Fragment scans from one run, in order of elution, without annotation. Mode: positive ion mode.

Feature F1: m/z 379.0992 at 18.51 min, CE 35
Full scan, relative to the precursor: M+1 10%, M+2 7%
135.163 17
144.843 18
148.962 14
181.068 76
196.930 24
202.049 9
210.895 21
217.045 18
221.022 11
233.249 19
242.974 10
246.993 88
249.059 6
253.956 7
256.821 5
264.993 26
267.141 19
274.803 27
276.972 38
280.753 12
288.854 7
289.852 4
290.790 40
314.923 17
318.844 11
332.882 50
334.961 53
345.169 7
351.234 41
360.286 10
361.253 100
370.256 30

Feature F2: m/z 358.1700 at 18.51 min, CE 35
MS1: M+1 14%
114.885 7
208.845 12
226.113 3
257.933 5
258.752 29
294.895 100
339.792 9

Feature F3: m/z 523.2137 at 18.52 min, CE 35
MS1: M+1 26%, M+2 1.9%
164.979 15
182.167 4
183.116 100
315.011 3

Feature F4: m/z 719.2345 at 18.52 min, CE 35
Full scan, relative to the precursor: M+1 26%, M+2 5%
225.078 19
268.996 9
378.944 7
477.136 12
529.280 9
566.890 21
585.154 100
615.149 52
651.961 15

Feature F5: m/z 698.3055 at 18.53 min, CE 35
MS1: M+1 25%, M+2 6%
258.731 28
510.169 30
515.575 44
522.053 100
652.197 44
680.319 37

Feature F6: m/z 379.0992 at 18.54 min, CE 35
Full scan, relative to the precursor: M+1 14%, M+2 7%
148.892 14
160.916 3
168.886 17
181.133 54
201.004 31
216.938 18
242.901 6
247.142 97
255.277 4
263.271 15
272.859 6
277.326 32
291.044 29
291.919 17
295.041 13
298.091 32
301.256 32
315.232 9
316.307 7
319.146 23
320.045 17
322.957 18
331.250 11
333.099 23
334.113 7
335.029 65
337.820 13
346.199 15
349.237 8
350.972 30
356.127 44
360.187 15
361.191 100

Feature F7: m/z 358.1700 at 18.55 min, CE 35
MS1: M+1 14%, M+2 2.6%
114.988 8
132.961 2
149.969 3
179.011 4
208.827 13
226.018 3
240.815 3
258.223 13
258.936 29
294.206 16
294.954 100
340.077 23
340.781 57

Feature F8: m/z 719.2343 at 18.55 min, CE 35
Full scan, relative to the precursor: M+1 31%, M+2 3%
264.956 17
379.350 44
395.303 15
449.060 16
537.101 15
589.057 32
614.854 11
623.799 29
701.525 100

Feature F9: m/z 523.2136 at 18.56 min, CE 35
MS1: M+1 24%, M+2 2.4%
165.051 13
183.084 100
315.135 6

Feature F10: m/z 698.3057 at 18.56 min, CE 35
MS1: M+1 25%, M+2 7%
490.009 20
518.227 13
521.844 100
532.295 9
565.076 20
585.348 17
637.752 17
640.088 31
652.041 27
680.032 40

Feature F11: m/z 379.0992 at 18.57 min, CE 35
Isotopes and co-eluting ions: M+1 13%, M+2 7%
156.924 12
180.860 54
199.010 31
230.932 10
240.786 7
245.968 6
247.099 94
249.014 28
263.143 21
265.295 20
274.082 42
277.035 16
282.032 23
289.206 11
298.190 5
301.094 8
313.274 53
317.150 33
322.851 13
331.161 17
331.864 10
333.110 100
350.291 9
354.807 22
360.817 89
369.245 16

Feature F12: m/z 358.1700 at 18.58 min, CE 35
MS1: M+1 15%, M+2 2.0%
115.076 8
162.834 2
208.887 14
241.021 3
257.940 7
258.835 40
294.347 25
294.964 100
338.966 3
339.853 10
340.710 75

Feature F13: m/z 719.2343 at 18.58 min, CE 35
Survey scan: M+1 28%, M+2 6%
411.142 100
527.017 82
654.965 87

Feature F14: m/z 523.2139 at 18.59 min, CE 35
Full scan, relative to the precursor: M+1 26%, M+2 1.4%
165.031 18
183.004 100

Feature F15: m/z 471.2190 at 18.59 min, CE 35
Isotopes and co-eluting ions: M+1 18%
217.230 2
249.269 2
263.008 3
267.090 6
277.111 7
289.099 5
323.103 18
335.178 8
337.079 4
365.112 3
367.159 5
379.085 14
385.111 2
388.990 3
394.870 3
407.041 4
425.133 100
453.154 7

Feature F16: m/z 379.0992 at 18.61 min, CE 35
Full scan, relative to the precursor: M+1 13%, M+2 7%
131.078 11
181.031 65
201.128 7
215.175 6
216.199 12
216.959 23
243.084 13
244.922 17
247.105 22
249.219 31
252.988 24
259.892 30
271.889 8
277.143 17
283.310 53
289.075 30
291.334 9
296.991 12
298.239 28
302.219 28
303.222 36
313.154 44
314.698 22
316.145 27
316.837 8
319.161 11
330.189 14
330.959 32
333.279 73
335.185 32
341.326 82
360.978 100
364.366 5

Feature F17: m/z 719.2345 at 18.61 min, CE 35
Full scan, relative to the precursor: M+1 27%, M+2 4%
240.915 37
365.399 64
379.188 92
395.346 24
526.939 30
539.058 77
586.680 65
630.861 38
697.009 78
701.280 29
702.928 100

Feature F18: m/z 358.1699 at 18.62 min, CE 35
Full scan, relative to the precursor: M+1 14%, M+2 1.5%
114.972 5
150.102 3
162.908 3
178.897 3
208.857 10
226.082 2
258.050 3
258.785 32
294.842 100
340.062 21
340.690 55

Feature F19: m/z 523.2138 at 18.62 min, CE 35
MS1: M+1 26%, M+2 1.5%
164.952 16
182.976 100
315.244 3

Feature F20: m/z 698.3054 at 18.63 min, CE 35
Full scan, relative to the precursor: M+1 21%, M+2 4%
369.189 20
373.088 18
445.319 75
487.129 52
489.174 45
527.561 94
568.266 100
586.439 62
594.053 75
596.323 36
652.333 96
680.588 33

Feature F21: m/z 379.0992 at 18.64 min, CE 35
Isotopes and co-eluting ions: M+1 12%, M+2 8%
158.043 9
180.224 13
181.055 33
181.855 16
184.974 5
196.985 10
199.135 12
204.871 4
207.139 3
217.199 6
231.019 4
243.248 22
247.029 100
248.884 5
264.245 14
272.025 3
277.120 21
281.181 6
288.981 89
291.206 43
301.023 7
313.136 39
315.194 6
317.136 9
323.144 8
333.257 26
335.125 13
349.103 9
361.053 90
370.184 16

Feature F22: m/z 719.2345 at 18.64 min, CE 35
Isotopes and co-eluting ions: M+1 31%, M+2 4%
361.018 41
462.989 67
536.656 100
587.209 23

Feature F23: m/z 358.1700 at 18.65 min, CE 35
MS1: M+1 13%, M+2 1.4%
115.007 5
149.988 3
162.884 3
178.832 3
208.983 9
226.050 3
257.984 5
258.912 32
294.279 15
295.040 100
339.864 15
340.699 69

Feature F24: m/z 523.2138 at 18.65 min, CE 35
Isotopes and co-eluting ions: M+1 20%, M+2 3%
165.020 16
183.042 100
315.283 3

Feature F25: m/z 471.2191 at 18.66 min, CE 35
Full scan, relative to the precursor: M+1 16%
263.123 2
267.096 9
277.024 10
323.126 26
335.177 4
364.835 2
379.130 14
382.233 2
385.110 4
407.004 6
424.021 3
425.074 100
453.217 8

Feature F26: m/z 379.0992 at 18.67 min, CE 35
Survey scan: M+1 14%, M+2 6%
131.067 9
181.052 100
217.202 28
231.069 58
234.907 25
243.038 50
244.258 13
247.193 65
263.721 34
267.203 14
270.882 10
275.174 42
277.152 30
279.142 23
281.004 32
290.886 73
301.212 13
314.161 36
315.017 19
316.223 11
317.168 26
319.216 11
321.226 10
332.006 47
332.962 48
355.436 27
361.165 86
366.724 24

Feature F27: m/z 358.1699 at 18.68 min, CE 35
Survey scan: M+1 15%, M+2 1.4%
115.017 7
150.015 3
163.006 2
178.838 4
208.949 11
226.130 3
258.066 6
258.814 33
276.724 2
294.225 17
295.027 100
339.127 4
339.981 12

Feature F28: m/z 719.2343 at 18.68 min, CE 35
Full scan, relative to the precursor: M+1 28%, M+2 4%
279.120 24
311.134 100
379.067 46
395.174 59
396.074 92
398.970 50
527.243 39
539.286 46
553.209 26
571.152 20
587.041 46

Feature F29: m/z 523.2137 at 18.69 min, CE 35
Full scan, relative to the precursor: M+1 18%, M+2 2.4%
165.024 14
182.974 100
314.984 3

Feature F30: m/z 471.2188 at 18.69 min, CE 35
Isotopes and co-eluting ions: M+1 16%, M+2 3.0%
263.107 4
267.259 4
277.069 7
289.030 5
323.000 16
335.307 3
366.888 10
379.167 14
407.240 4
424.327 15
425.200 100
453.076 6

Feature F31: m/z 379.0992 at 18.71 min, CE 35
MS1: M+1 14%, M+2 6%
148.993 7
180.124 6
181.003 42
182.180 7
187.179 10
201.222 3
247.074 100
251.791 7
255.272 11
262.975 32
277.089 14
280.986 13
288.081 18
289.082 14
297.275 26
312.839 54
318.808 9
322.850 11
330.963 12
332.065 25
333.275 26
334.321 12
334.989 27
345.264 6
356.201 16
361.207 59
369.219 11

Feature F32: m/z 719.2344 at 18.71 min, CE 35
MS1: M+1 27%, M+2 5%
246.859 26
378.714 43
379.453 26
394.884 25
396.147 61
568.243 89
584.976 100
615.153 48

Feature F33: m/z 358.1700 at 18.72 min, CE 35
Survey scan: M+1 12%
115.005 7
150.043 3
162.918 2
178.848 2
208.933 12
241.071 2
258.275 4
258.887 40
276.894 2
294.328 27
295.048 100
339.705 13

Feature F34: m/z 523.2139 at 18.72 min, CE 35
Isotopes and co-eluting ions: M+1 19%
165.053 13
183.012 100
315.093 4
353.108 2

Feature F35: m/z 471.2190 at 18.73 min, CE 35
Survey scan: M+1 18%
155.144 3
231.068 2
249.079 3
267.123 8
277.104 10
289.021 4
301.282 3
323.063 29
335.112 4
336.941 2
351.134 2
379.187 9
393.098 3
407.202 3
424.036 3
425.183 100
453.075 8

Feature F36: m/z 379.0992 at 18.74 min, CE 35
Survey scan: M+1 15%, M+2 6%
149.997 16
180.951 100
200.966 42
216.944 33
219.167 20
227.145 10
229.037 21
242.743 9
247.154 100
260.286 10
268.203 20
276.019 37
276.877 65
286.982 10
289.015 44
289.906 40
291.070 62
295.168 25
298.012 17
301.198 45
307.146 33
313.122 11
315.218 13
316.103 26
317.340 16
319.098 22
323.205 33
332.023 10
333.211 92
334.149 12
335.223 25
342.948 36
349.224 77
360.113 71
360.938 35
364.381 17

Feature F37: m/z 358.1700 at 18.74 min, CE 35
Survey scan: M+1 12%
115.017 8
150.120 2
162.974 3
178.887 4
208.859 15
226.070 4
258.027 8
258.897 35
276.714 3
293.349 2
294.332 26
294.987 100
339.848 17
340.663 84

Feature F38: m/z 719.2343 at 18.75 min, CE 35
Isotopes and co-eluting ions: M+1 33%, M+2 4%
378.868 100
478.967 38
529.205 15
542.918 45
585.083 43
620.788 31

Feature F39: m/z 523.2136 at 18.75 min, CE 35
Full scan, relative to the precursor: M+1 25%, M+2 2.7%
164.973 15
183.050 100
315.032 4

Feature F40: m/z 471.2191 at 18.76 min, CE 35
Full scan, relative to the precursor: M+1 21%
263.078 4
267.159 10
277.089 5
289.009 5
308.922 3
322.922 18
335.109 4
339.106 2
367.081 5
379.021 13
390.139 3
407.121 4
425.106 100
453.131 4

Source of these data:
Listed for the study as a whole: Petroselinum crispum, blank sample
Acquired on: LTQ-FT (Thermo Fisher Scientific)
Sample: tissue: shoot; organism: Petroselinum crispum; treatment: cultivation shelf grown, 15N labeled
Title: LC-MS analysis of parsley
Repository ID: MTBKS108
